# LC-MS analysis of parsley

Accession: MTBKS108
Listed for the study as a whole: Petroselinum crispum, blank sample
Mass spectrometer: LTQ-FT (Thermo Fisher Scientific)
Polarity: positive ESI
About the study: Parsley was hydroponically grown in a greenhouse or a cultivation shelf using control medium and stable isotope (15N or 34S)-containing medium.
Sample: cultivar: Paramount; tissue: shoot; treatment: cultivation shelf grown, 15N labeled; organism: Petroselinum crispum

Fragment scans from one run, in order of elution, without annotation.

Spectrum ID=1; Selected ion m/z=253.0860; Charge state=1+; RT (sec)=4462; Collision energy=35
mass | relative abundance
:--- | :---
128.9514 | 0.10
151.0274 | 1.00
152.0503 | 0.02
169.0598 | 0.02
179.0876 | 0.02
185.0350 | 0.03
197.1079 | 0.06
210.9871 | 0.02
225.1588 | 0.11
235.2694 | 0.05
238.0944 | 0.14
239.0725 | 0.03

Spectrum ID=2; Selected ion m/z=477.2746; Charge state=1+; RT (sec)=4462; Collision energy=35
mass | relative abundance
:--- | :---
243.1651 | 0.03
261.1762 | 0.05
335.4024 | 0.81
415.3526 | 0.07
433.2329 | 0.03
459.3050 | 1.00

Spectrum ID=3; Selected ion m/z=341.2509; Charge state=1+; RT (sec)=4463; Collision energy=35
mass | relative abundance
:--- | :---
121.0324 | 0.02
135.1022 | 0.04
160.9201 | 0.02
247.1317 | 0.05
323.2875 | 1.00

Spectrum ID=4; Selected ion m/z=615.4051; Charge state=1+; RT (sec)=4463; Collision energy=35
mass | relative abundance
:--- | :---
194.9043 | 0.03
197.2526 | 0.03
203.1301 | 0.03
206.9891 | 0.04
211.1932 | 0.03
221.1781 | 0.16
223.1961 | 0.02
363.1170 | 0.03
389.3533 | 0.05
407.3959 | 0.04
411.4113 | 0.03
421.2076 | 0.02
429.3690 | 0.02
497.2746 | 0.02
505.4370 | 0.08
509.5156 | 0.07
511.3046 | 0.02
523.5245 | 1.00
561.5662 | 0.03
574.2077 | 0.02
579.1266 | 0.06
579.7742 | 0.06
597.5229 | 0.75

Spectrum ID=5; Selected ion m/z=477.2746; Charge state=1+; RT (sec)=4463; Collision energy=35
mass | relative abundance
:--- | :---
244.1731 | 0.03
261.1990 | 0.02
262.2112 | 0.05
306.1879 | 0.02
335.2800 | 0.61
336.3339 | 0.83
415.2624 | 0.06
416.2464 | 0.11
419.4162 | 0.02
459.2444 | 0.98
460.2630 | 1.00

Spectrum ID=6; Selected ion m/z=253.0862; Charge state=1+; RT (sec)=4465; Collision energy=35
mass | relative abundance
:--- | :---
103.0020 | 0.03
128.9510 | 0.08
150.9570 | 1.00
167.1542 | 0.02
179.0385 | 0.03
185.0615 | 0.03
197.0454 | 0.09
225.1620 | 0.10
235.1783 | 0.07
238.1234 | 0.17

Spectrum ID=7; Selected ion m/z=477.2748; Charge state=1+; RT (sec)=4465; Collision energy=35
mass | relative abundance
:--- | :---
243.2632 | 0.02
261.2936 | 0.05
335.3447 | 0.65
336.3807 | 0.67
415.2707 | 0.06
416.2244 | 0.09
429.2125 | 0.02
459.2680 | 0.99
460.3383 | 1.00

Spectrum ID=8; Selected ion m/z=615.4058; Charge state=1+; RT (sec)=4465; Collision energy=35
mass | relative abundance
:--- | :---
183.1399 | 0.02
208.9701 | 0.02
221.1043 | 0.08
247.1885 | 0.03
299.3032 | 0.03
322.2552 | 0.02
327.4080 | 0.02
364.4167 | 0.03
367.3057 | 0.03
373.3657 | 0.04
377.4125 | 0.02
389.3591 | 0.04
411.1722 | 0.04
413.2271 | 0.04
417.4054 | 0.02
465.4769 | 0.03
505.4147 | 0.06
509.3115 | 0.09
523.4684 | 1.00
541.3287 | 0.03
557.3839 | 0.06
561.5421 | 0.06
571.8430 | 0.03
579.5748 | 0.10
597.4962 | 0.71

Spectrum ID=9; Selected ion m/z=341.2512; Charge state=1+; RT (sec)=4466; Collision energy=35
mass | relative abundance
:--- | :---
109.0102 | 0.20
123.0462 | 0.33
135.0430 | 0.17
144.8817 | 0.16
147.0679 | 0.46
147.9731 | 0.09
151.0158 | 0.22
164.9870 | 0.22
169.0941 | 0.09
171.0851 | 0.11
172.9595 | 0.21
175.0412 | 0.19
187.2319 | 0.08
225.1796 | 0.11
226.8118 | 0.10
231.2806 | 0.08
243.1753 | 0.08
248.2498 | 0.11
255.2652 | 0.10
269.3312 | 0.15
272.3199 | 0.08
282.3212 | 0.09
283.3421 | 0.13
297.3203 | 0.35
301.1373 | 0.12
302.0441 | 0.29
307.3474 | 1.00
311.3092 | 0.08

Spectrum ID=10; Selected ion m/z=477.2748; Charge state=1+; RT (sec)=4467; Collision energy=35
mass | relative abundance
:--- | :---
261.3090 | 0.05
335.3043 | 0.74
336.3782 | 0.42
415.2531 | 0.09
416.2411 | 0.06
434.3159 | 0.03
459.2476 | 1.00
460.3251 | 0.62

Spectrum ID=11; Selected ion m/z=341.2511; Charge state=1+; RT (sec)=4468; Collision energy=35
mass | relative abundance
:--- | :---
307.3063 | 0.04
324.6566 | 0.25
325.3182 | 1.00

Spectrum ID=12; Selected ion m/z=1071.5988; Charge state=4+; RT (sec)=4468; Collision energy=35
mass | relative abundance
:--- | :---
409.3840 | 0.30
779.3341 | 0.14
789.5453 | 0.09
844.4181 | 0.26
899.5061 | 0.22
908.8364 | 0.90
909.7391 | 0.20
913.3143 | 0.10
941.2119 | 0.10
978.4823 | 0.09
1006.7278 | 0.12
1007.4307 | 0.12
1025.2590 | 0.26
1213.5686 | 0.09
1218.5070 | 0.10
1234.7773 | 0.79
1235.4781 | 0.32
1259.2266 | 0.42
1286.8870 | 0.09
1292.4421 | 1.00
1293.3951 | 0.13
1296.4329 | 0.11
1300.2795 | 0.10
1306.1860 | 0.11
1364.6896 | 0.32
1379.8749 | 0.19
1537.0847 | 0.21
1590.6517 | 0.18
